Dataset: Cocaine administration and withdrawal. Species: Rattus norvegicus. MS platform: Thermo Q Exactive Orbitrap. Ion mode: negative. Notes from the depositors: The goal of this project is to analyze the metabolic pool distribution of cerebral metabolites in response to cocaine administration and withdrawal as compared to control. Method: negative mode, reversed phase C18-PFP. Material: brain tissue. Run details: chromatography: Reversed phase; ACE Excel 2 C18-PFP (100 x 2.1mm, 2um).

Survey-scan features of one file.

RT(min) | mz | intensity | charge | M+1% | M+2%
2.87 | 263.1 | 1.3e4 | - | - | -
2.87 | 350.1 | 9.4e3 | 1 | 39 | -
2.87 | 388.4 | 8.6e3 | - | - | -
2.87 | 466.2 | 8.1e3 | - | - | -
2.87 | 940.8 | 7.9e3 | - | - | -
2.87 | 240.2 | 7.7e3 | - | - | -
2.87 | 853.5 | 7.7e3 | 1 | 54 | -
2.87 | 967.3 | 7.6e3 | - | - | -
2.87 | 875.5 | 7.6e3 | - | - | -
2.87 | 238.1 | 7.0e3 | - | - | -
2.87 | 300.3 | 6.4e3 | - | - | -
2.87 | 441.3 | 3.6e4 | 1 | 22 | -
2.87 | 495.0 | 2.0e4 | - | - | -
2.87 | 387.9 | 1.9e4 | 1 | 26 | -
2.87 | 496.9 | 1.1e4 | - | - | -
2.87 | 657.3 | 1.0e4 | - | - | -
2.87 | 645.0 | 9.9e3 | - | - | -
2.87 | 702.3 | 8.5e3 | - | - | -
2.87 | 267.2 | 7.4e3 | - | - | -
2.87 | 951.1 | 7.2e3 | 1 | 70 | -
2.87 | 654.3 | 6.3e3 | 1 | 34 | -
2.87 | 729.9 | 6.1e3 | - | - | -
2.87 | 966.5 | 6.1e3 | - | - | -
2.87 | 296.2 | 6.0e3 | - | - | -
2.87 | 808.4 | 5.8e3 | - | - | -
2.88 | 336.1 | 3.1e4 | 1 | 21 | 15
2.88 | 841.0 | 2.1e4 | 1 | 51 | -
2.88 | 642.0 | 2.0e4 | 1 | 36 | 29
2.88 | 859.1 | 1.7e4 | 1 | 79 | -
2.88 | 183.1 | 1.4e4 | - | - | -
2.88 | 898.1 | 1.4e4 | 1 | 82 | -
2.88 | 838.9 | 1.3e4 | - | - | -
2.88 | 660.1 | 1.2e4 | 1 | 27 | -
2.88 | 638.1 | 1.0e4 | - | - | -
2.88 | 643.3 | 9.7e3 | 1 | 58 | -
2.88 | 856.4 | 9.2e3 | - | - | -
2.88 | 881.0 | 8.9e3 | - | - | -
2.88 | 298.1 | 8.3e3 | - | - | -
2.88 | 520.1 | 8.1e3 | - | - | -
2.88 | 914.9 | 7.5e3 | - | - | -
